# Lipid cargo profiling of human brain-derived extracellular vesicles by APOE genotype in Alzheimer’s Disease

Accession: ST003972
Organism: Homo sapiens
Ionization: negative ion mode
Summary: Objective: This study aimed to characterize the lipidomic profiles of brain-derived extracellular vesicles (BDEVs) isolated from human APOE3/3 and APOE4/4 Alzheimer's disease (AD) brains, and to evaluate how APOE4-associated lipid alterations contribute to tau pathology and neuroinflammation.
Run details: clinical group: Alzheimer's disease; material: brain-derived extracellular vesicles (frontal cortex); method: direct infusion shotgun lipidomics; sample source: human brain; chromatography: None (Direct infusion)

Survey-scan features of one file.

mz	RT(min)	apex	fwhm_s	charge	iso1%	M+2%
709.944	0.33	7.3e4	5	-	-	-
655.564	0.33	6.4e4	9	-	-	-
798.531	0.34	1.2e5	50	-	-	-
889.583	0.34	1.1e5	48	-	-	-
740.012	0.34	1.0e5	39	-	-	-
832.609	0.34	9.8e4	29	-	-	-
581.435	0.34	8.0e4	22	-	-	-
822.529	0.35	1.5e5	48	-	-	-
757.503	0.35	1.5e5	37	-	-	-
606.378	0.35	9.0e4	23	-	-	-
659.539	0.35	8.3e4	5	-	-	-
660.554	0.35	7.7e4	44	-	-	-
727.529	0.35	7.6e4	12	-	-	-
726.481	0.35	7.5e4	3	-	-	-
664.348	0.35	5.2e4	4	-	-	-
806.532	0.37	7.7e4	7	-	-	-
870.552	0.37	7.0e4	9	-	-	-
744.520	0.37	1.6e5	37	-	-	-
609.951	0.37	1.3e5	26	-	-	-
760.551	0.37	1.2e5	37	-	-	-
916.620	0.37	1.1e5	13	-	-	-
755.543	0.37	9.9e4	12	-	-	-
842.934	0.37	9.0e4	16	-	-	-
880.611	0.37	8.4e4	19	-	-	-
644.960	0.37	8.0e4	7	-	-	-
698.472	0.37	7.7e4	6	-	-	-
652.480	0.37	7.7e4	7	-	-	-
899.530	0.37	7.4e4	7	-	-	-
833.554	0.38	1.0e5	50	-	-	-
799.566	0.38	7.4e4	10	-	-	-
973.840	0.38	7.1e4	5	-	-	-
851.529	0.38	6.2e4	3	-	-	-
812.582	0.39	1.0e5	48	-	-	-
727.475	0.39	9.8e4	35	-	-	-
943.805	0.39	9.1e4	13	-	-	-
675.942	0.39	8.4e4	8	-	-	-
832.514	0.39	8.3e4	4	-	-	-
657.505	0.39	7.4e4	17	-	-	-
661.548	0.39	7.1e4	12	-	-	-
608.358	0.39	6.5e4	6	-	-	-
879.672	0.39	5.2e4	5	-	-	-
742.498	0.40	1.4e5	29	-	-	-
860.537	0.40	1.1e5	36	-	-	-
725.939	0.40	8.7e4	8	-	-	-
660.524	0.40	7.2e4	5	-	-	-
830.629	0.40	7.0e4	8	-	-	-
625.945	0.40	6.8e4	3	-	-	-
754.539	0.41	1.4e5	48	-	-	-
795.520	0.41	1.2e5	44	-	-	-
890.603	0.41	1.2e5	9	-	-	-
827.494	0.41	5.8e4	4	-	-	-
745.523	0.42	7.7e4	30	-	-	-
614.529	0.42	7.2e4	9	-	-	-
749.533	0.43	1.7e5	3	-	-	-
736.990	0.43	1.0e5	31	-	-	-
647.466	0.43	8.8e4	16	-	-	-
722.512	0.43	7.0e4	5	-	-	-
798.565	0.44	1.0e5	24	-	-	-
682.508	0.44	7.3e4	9	-	-	-
965.562	0.44	6.6e4	32	-	-	-
839.642	0.44	6.5e4	13	-	-	-
830.593	0.44	6.2e4	7	-	-	-
833.649	0.44	5.9e4	8	-	-	-
641.351	0.45	8.2e4	38	-	-	-
775.936	0.45	7.3e4	14	-	-	-
947.515	0.46	7.1e4	5	-	-	-
756.556	0.46	6.7e4	6	-	-	-
868.608	0.46	6.5e4	7	-	-	-
628.480	0.46	6.3e4	6	-	-	-
826.941	0.46	6.1e4	4	-	-	-
911.566	0.47	1.1e5	48	-	-	-
578.347	0.47	5.8e4	6	-	-	-
749.534	0.48	1.5e5	17	-	-	-
778.540	0.48	8.6e4	10	-	-	-
729.018	0.48	6.6e4	7	-	-	-
725.477	0.49	1.6e5	34	-	-	-
865.573	0.49	1.6e5	37	-	-	-
743.488	0.49	1.4e5	43	-	-	-
863.613	0.49	1.2e5	48	-	-	-
582.284	0.49	1.1e5	58	-	-	-
650.368	0.49	1.1e5	21	-	-	-
826.561	0.49	1.1e5	38	-	-	-
837.584	0.49	1.1e5	36	-	-	-
880.498	0.49	1.1e5	60	-	-	-
808.511	0.49	1.0e5	34	-	-	-
828.579	0.49	1.0e5	5	-	-	-
740.483	0.49	9.3e4	11	2	70	-
727.529	0.49	9.0e4	17	-	-	-
835.569	0.49	8.1e4	7	-	-	-
851.564	0.49	8.0e4	29	-	-	-
828.539	0.49	7.7e4	35	-	-	-
710.472	0.49	7.2e4	11	-	-	-
581.329	0.49	6.5e4	27	-	-	-
809.554	0.50	1.5e5	49	-	-	-
882.514	0.50	1.1e5	37	-	-	-
594.380	0.50	1.0e5	41	-	-	-
677.492	0.50	7.8e4	15	-	-	-
830.555	0.50	7.0e4	11	-	-	-
826.679	0.50	6.4e4	7	-	-	-
729.545	0.50	6.4e4	8	-	-	-
